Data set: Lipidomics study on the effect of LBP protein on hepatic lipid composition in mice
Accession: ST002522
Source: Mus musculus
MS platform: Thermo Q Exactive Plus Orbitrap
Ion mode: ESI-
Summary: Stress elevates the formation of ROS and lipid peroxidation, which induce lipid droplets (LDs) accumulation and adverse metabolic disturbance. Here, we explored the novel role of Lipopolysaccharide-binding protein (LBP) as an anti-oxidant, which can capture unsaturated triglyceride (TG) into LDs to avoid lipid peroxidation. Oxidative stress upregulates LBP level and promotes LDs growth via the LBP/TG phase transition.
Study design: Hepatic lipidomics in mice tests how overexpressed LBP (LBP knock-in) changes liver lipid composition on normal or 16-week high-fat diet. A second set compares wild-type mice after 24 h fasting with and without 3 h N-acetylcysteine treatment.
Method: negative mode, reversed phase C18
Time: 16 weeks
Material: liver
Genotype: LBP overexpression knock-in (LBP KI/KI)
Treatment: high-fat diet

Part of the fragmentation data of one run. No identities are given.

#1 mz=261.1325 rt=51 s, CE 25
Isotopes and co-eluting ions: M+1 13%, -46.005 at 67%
- short (0-10%): 214.924 222.841
- medium (10-50%): 187.095 261.132 125.095
- tall (50-100%): 126.903

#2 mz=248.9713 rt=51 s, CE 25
- short (0-10%): 136.908 202.916 198.922 220.903 231.154 126.903 214.938
- medium (10-50%): 180.910 112.984
- tall (50-100%): 248.971

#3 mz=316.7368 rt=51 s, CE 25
- short (0-10%): 248.897 136.908 112.984 219.843 280.853 180.911 220.843 82.068 230.875 107.851
- tall (50-100%): 316.737

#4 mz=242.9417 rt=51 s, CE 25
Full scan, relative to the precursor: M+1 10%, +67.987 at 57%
- short (0-10%): 185.019 225.149 110.023 200.054 223.181
- medium (10-50%): 146.959
- tall (50-100%): 174.954

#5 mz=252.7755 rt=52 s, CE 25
- tall (50-100%): 252.776 126.903

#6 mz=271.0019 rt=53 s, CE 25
- short (0-10%): 271.002
- tall (50-100%): 124.006

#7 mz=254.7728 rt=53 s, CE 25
- short (0-10%): 115.002 96.958 173.007 218.847 99.007
- medium (10-50%): 254.773 126.903
- tall (50-100%): 175.023

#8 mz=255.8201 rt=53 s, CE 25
- short (0-10%): 255.820 119.033 196.024 101.023
- medium (10-50%): 124.006
- tall (50-100%): 219.843

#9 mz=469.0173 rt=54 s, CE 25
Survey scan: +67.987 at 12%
- short (0-10%): 127.005 126.985 124.990 125.009 227.275 430.999 81.951 432.995
- medium (10-50%): 126.001 124.005
- tall (50-100%): 126.903

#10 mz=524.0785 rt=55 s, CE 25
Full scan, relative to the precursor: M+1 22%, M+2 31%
- short (0-10%): 267.071 92.926 140.151 117.143 272.287 111.039
- tall (50-100%): 181.964 124.005

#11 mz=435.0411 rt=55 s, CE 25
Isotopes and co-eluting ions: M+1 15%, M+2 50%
- short (0-10%): 272.005 197.938 110.927 226.152 120.991
- tall (50-100%): 92.926 124.006

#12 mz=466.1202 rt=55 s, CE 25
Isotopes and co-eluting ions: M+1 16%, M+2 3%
- short (0-10%): 79.956
- tall (50-100%): 124.006

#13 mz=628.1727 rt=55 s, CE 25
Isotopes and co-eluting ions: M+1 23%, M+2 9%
- short (0-10%): 79.956
- tall (50-100%): 124.006

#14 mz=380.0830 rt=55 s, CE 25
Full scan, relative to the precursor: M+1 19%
- short (0-10%): 143.033 282.088 120.056 120.036 96.099 83.012 334.334 181.192
- medium (10-50%): 162.047 222.068 180.057 101.022 179.055 89.023 221.064 113.023 264.078 102.026 114.026 119.034
- tall (50-100%): 380.084 161.043

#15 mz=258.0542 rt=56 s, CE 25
- short (0-10%): 124.005 198.039 126.001 220.080 89.022 222.096 94.923 240.050 142.049 219.868 228.049 160.059 240.134
- medium (10-50%): 219.844 119.033 101.023 100.039
- tall (50-100%): 221.840 258.056

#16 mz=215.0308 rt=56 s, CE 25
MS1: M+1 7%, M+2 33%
- short (0-10%): 179.054 101.023 84.018 168.005
- medium (10-50%): 89.023
- tall (50-100%): 215.031

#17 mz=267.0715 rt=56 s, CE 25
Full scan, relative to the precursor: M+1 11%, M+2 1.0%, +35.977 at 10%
- tall (50-100%): 267.072 135.029

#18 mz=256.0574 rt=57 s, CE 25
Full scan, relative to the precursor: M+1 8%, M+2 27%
- short (0-10%): 176.027 166.016 220.081 142.049 92.926 160.058 136.091 152.033 218.001
- medium (10-50%): 101.023 196.024 100.039 89.023 168.028
- tall (50-100%): 124.006 256.054 119.033 219.844

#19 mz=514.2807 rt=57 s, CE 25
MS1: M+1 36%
- short (0-10%): 128.566
- tall (50-100%): 514.281

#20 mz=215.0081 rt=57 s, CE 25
- short (0-10%): 89.023 179.054 119.033 113.022 101.023
- tall (50-100%): 215.008

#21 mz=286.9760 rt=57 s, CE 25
- short (0-10%): 79.956
- tall (50-100%): 124.005

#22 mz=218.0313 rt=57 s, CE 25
- short (0-10%): 218.033 128.033
- medium (10-50%): 146.080
- tall (50-100%): 88.039

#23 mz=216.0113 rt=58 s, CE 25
- short (0-10%): 173.091 144.007 180.058 89.023 90.026 120.036 102.026 114.026 159.858 127.869 157.861 125.871 198.086 131.081 172.002 101.023
- tall (50-100%): 216.011

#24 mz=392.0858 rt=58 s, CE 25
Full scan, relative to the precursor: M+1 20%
- short (0-10%): 197.892 255.897 260.902 245.042 181.964 218.102 224.924 141.866 157.861 79.956 184.884 92.926 183.877
- tall (50-100%): 124.006

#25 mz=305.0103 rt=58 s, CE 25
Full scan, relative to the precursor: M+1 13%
- short (0-10%): 137.034 135.029 221.064 124.006 269.078 111.018 101.023 179.055 89.023
- tall (50-100%): 112.984 267.071

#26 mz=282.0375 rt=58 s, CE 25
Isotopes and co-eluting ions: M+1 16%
- short (0-10%): 222.067 214.046 246.067 111.026 110.023 244.093 244.034 135.030 89.023 197.938 142.996 200.055
- medium (10-50%): 111.018 124.005 282.038 201.058 112.022
- tall (50-100%): 244.064 150.040

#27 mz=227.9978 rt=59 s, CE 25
- short (0-10%): 140.033 100.010 174.011 112.010 227.997 130.021 96.044 99.007 113.989
- tall (50-100%): 168.028

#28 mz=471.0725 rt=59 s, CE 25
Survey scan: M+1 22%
- short (0-10%): 267.071 143.033 113.023 89.023 92.926 229.875 97.028 97.064 446.703 206.070 346.094 77.932 127.947
- medium (10-50%): 161.044 128.033 221.065 305.027 179.054 101.023 181.964 129.037 124.006
- tall (50-100%): 128.958

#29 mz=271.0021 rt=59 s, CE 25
- short (0-10%): 89.023 271.002 173.007 91.027
- tall (50-100%): 124.005

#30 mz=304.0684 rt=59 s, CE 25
- short (0-10%): 268.074 110.034 79.956 114.018 244.082
- tall (50-100%): 124.005

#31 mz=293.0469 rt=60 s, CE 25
- short (0-10%): 236.102 221.151 89.022 146.044 157.010
- medium (10-50%): 124.005
- tall (50-100%): 112.984

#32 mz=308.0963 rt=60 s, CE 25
- short (0-10%): 87.007 145.060 218.054
- medium (10-50%): 124.005
- tall (50-100%): 128.033

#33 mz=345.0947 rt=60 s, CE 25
- short (0-10%): 181.964 165.073 164.069 79.955
- tall (50-100%): 124.006

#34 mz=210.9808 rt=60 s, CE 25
- short (0-10%): 99.007 115.038 149.043 167.106 151.024 167.142 112.986 83.012 97.027 157.049 135.029 121.049 143.033
- medium (10-50%): 142.997 89.023 119.033 113.022 131.033 173.007 85.028
- tall (50-100%): 101.023 193.070

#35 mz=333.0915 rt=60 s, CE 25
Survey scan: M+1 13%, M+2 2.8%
- short (0-10%): 200.054 110.023
- medium (10-50%): 243.060
- tall (50-100%): 89.023

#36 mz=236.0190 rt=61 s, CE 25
- short (0-10%): 236.019 89.023
- tall (50-100%): 124.006

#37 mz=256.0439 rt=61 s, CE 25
- short (0-10%): 101.023 128.033 89.022 144.064 152.033 166.016 124.038 100.038 154.012 140.033 82.028 110.022 220.080 228.050 126.001 96.991 180.064 188.091 83.012 202.826 230.241 90.004
- medium (10-50%): 196.023 168.028 124.006 119.033
- tall (50-100%): 256.044

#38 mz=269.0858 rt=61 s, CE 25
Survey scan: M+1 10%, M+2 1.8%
- short (0-10%): 119.033 179.054
- tall (50-100%): 89.023

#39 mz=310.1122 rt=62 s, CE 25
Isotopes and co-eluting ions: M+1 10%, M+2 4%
- short (0-10%): 101.023 100.039 130.049
- medium (10-50%): 119.033
- tall (50-100%): 89.023

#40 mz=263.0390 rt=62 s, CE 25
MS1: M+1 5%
- short (0-10%): 99.007 101.022 113.023 119.033 147.065 135.030 111.007
- medium (10-50%): 142.997 151.024 173.007 112.986
- tall (50-100%): 89.023

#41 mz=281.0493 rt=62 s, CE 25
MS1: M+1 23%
- short (0-10%): 142.997 85.028 129.018 131.033 145.060 151.024 128.957 179.055 111.018 221.090 118.049 161.043 87.008 221.040 110.093
- medium (10-50%): 89.023 101.023 124.006 243.061 113.022 119.033 99.007 173.008 111.007
- tall (50-100%): 221.065 112.984

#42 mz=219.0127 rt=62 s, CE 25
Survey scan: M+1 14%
- short (0-10%): 85.028 83.049 91.027 88.039 173.007 219.010 83.012 147.084 131.044 175.072
- medium (10-50%): 151.024 129.017 172.975 190.985 99.007 111.007 135.029 145.059 145.050
- tall (50-100%): 89.023

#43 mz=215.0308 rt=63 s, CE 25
- tall (50-100%): 89.023 103.038

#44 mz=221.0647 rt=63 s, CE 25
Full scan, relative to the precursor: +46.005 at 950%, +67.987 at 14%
- short (0-10%): 87.007 83.012 89.023 161.043 95.012 75.007 148.989 129.017 159.028 145.060 203.054 111.007 136.984
- medium (10-50%): 113.023 85.028 131.033 99.007
- tall (50-100%): 221.064 101.023

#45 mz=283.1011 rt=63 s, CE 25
- short (0-10%): 89.023 112.984 163.059 265.179
- tall (50-100%): 151.024 103.038

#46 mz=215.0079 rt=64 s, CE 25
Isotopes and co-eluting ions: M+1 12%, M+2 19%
- short (0-10%): 103.039 89.023
- tall (50-100%): 215.008

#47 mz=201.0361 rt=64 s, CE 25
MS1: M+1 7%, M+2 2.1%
- medium (10-50%): 201.036
- tall (50-100%): 89.023

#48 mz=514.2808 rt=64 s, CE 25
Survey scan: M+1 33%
- short (0-10%): 267.073 128.566
- tall (50-100%): 514.281

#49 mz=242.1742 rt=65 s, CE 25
- short (0-10%): 89.023 181.158 130.049 171.004 88.039 174.021 130.085 130.060 224.164 130.031 109.039 158.081 92.999
- medium (10-50%): 168.041 225.148 152.994 78.957
- tall (50-100%): 242.174

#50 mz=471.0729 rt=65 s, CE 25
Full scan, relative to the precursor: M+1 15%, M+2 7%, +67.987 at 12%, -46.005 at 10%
- short (0-10%): 255.231 179.054 89.023 113.023 143.033 145.074 171.864 191.156 78.879 158.971 147.173
- medium (10-50%): 161.043 305.027 221.065 101.023 267.072 97.064
- tall (50-100%): 128.958

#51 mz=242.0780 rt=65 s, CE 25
- short (0-10%): 78.957 89.023 181.157 130.049 171.005 88.039 174.022 130.086 224.164 130.059 166.064 158.081 231.245 198.185 97.930
- medium (10-50%): 168.041 225.147 152.994
- tall (50-100%): 242.078
